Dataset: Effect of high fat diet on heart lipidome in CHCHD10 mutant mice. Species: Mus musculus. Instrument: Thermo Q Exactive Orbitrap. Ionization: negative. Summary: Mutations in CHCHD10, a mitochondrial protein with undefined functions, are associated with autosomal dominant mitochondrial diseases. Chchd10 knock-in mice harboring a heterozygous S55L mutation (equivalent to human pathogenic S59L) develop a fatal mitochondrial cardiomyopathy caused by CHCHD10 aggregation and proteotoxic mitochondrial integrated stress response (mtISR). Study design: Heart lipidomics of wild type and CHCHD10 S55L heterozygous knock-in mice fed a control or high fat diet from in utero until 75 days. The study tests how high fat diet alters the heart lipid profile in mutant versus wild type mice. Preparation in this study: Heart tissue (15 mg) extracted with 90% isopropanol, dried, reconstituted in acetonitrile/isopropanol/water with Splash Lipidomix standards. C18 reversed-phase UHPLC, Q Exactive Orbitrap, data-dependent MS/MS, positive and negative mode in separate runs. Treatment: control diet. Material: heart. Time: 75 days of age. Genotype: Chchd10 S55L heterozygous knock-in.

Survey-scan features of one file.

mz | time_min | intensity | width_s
1014.537 | 7.83 | 3.2e5 | 7
480.338 | 7.83 | 3.2e5 | 9
605.175 | 7.83 | 1.9e5 | 9
628.240 | 7.83 | 1.9e5 | 12
1103.566 | 7.83 | 1.4e5 | 12
480.037 | 7.83 | 1.3e5 | 9
606.180 | 7.83 | 1.3e5 | 9
693.220 | 7.83 | 1.1e5 | 8
1484.988 | 7.83 | 1.1e5 | 9
1050.518 | 7.83 | 9.3e4 | 7
1063.557 | 7.83 | 9.2e4 | 7
1502.873 | 7.83 | 9.2e4 | 7
761.208 | 7.83 | 8.7e4 | 13
1053.523 | 7.83 | 7.7e4 | 8
1084.556 | 7.83 | 7.4e4 | 8
650.950 | 7.83 | 7.4e4 | 16
1135.557 | 7.83 | 7.4e4 | 8
545.284 | 7.83 | 7.0e4 | 8
822.426 | 7.83 | 6.9e4 | 7
640.194 | 7.83 | 6.7e4 | 8
1571.877 | 7.83 | 6.2e4 | 8
566.270 | 7.83 | 5.7e4 | 8
564.269 | 7.85 | 5.1e5 | 13
684.272 | 7.85 | 3.0e5 | 16
1068.585 | 7.85 | 2.6e5 | 13
581.261 | 7.85 | 2.3e5 | 14
625.230 | 7.85 | 2.3e5 | 12
632.258 | 7.85 | 2.3e5 | 14
1081.585 | 7.85 | 2.2e5 | 10
1119.585 | 7.85 | 1.6e5 | 13
987.644 | 7.85 | 1.2e5 | 6
648.223 | 7.85 | 8.8e4 | 13
746.243 | 7.85 | 7.9e4 | 15
554.242 | 7.85 | 6.1e4 | 14
600.269 | 7.87 | 3.3e5 | 14
700.246 | 7.87 | 1.0e5 | 15
752.259 | 7.87 | 1.0e5 | 15
473.306 | 7.87 | 6.4e4 | 8
718.210 | 7.87 | 5.2e4 | 5
633.276 | 7.89 | 2.3e5 | 18
606.256 | 7.89 | 1.4e5 | 18
650.266 | 7.89 | 8.4e4 | 7
574.313 | 7.89 | 8.0e4 | 7
421.272 | 7.89 | 6.6e4 | 12
685.246 | 7.89 | 6.1e4 | 8
649.249 | 7.89 | 5.2e4 | 8
514.166 | 7.91 | 2.1e5 | 8
701.262 | 7.91 | 8.9e4 | 11
543.151 | 7.91 | 5.4e4 | 8
457.191 | 7.93 | 7.8e4 | 7
674.243 | 7.93 | 6.6e4 | 18
411.210 | 7.93 | 5.7e4 | 6
475.164 | 7.95 | 9.8e4 | 8
412.211 | 7.95 | 7.7e4 | 7
505.113 | 7.95 | 6.2e4 | 7
427.158 | 7.95 | 5.7e4 | 6
446.132 | 7.97 | 6.9e4 | 7
488.075 | 7.97 | 6.3e4 | 8
582.378 | 7.99 | 1.7e5 | 11
627.352 | 7.99 | 6.8e4 | 10
552.368 | 8.05 | 1.0e5 | 10
649.367 | 8.09 | 1.6e5 | 12
722.463 | 8.25 | 4.9e4 | 14
650.367 | 8.28 | 1.1e5 | 11
599.369 | 8.28 | 6.5e4 | 9
554.384 | 8.30 | 8.5e4 | 10
494.326 | 8.36 | 1.3e5 | 10
946.351 | 8.38 | 4.4e5 | 10
451.164 | 8.38 | 2.0e5 | 10
929.361 | 8.38 | 1.6e5 | 8
602.349 | 8.38 | 1.3e5 | 10
481.333 | 8.38 | 9.6e4 | 16
919.332 | 8.38 | 8.5e4 | 10
464.075 | 8.38 | 8.5e4 | 8
422.133 | 8.38 | 7.9e4 | 7
481.114 | 8.38 | 7.6e4 | 8
388.212 | 8.38 | 7.6e4 | 10
519.151 | 8.38 | 7.1e4 | 10
265.148 | 8.38 | 6.3e4 | 16
403.159 | 8.38 | 6.3e4 | 6
650.950 | 8.38 | 6.0e4 | 16
478.114 | 8.38 | 5.9e4 | 7
479.113 | 8.38 | 5.5e4 | 8
490.167 | 8.40 | 1.8e5 | 10
433.191 | 8.40 | 1.2e5 | 7
709.400 | 8.40 | 1.1e5 | 7
494.162 | 8.40 | 8.6e4 | 10
558.155 | 8.40 | 7.8e4 | 11
387.210 | 8.40 | 6.7e4 | 10
473.283 | 8.40 | 5.8e4 | 16
508.214 | 8.40 | 5.3e4 | 10
417.214 | 8.40 | 5.0e4 | 10
449.163 | 8.42 | 6.7e4 | 10
532.303 | 8.50 | 6.0e5 | 10
549.293 | 8.50 | 2.3e5 | 9
600.291 | 8.50 | 2.1e5 | 10
522.274 | 8.50 | 9.5e4 | 9
668.279 | 8.50 | 8.3e4 | 9
617.282 | 8.50 | 6.7e4 | 10
562.293 | 8.50 | 6.5e4 | 10
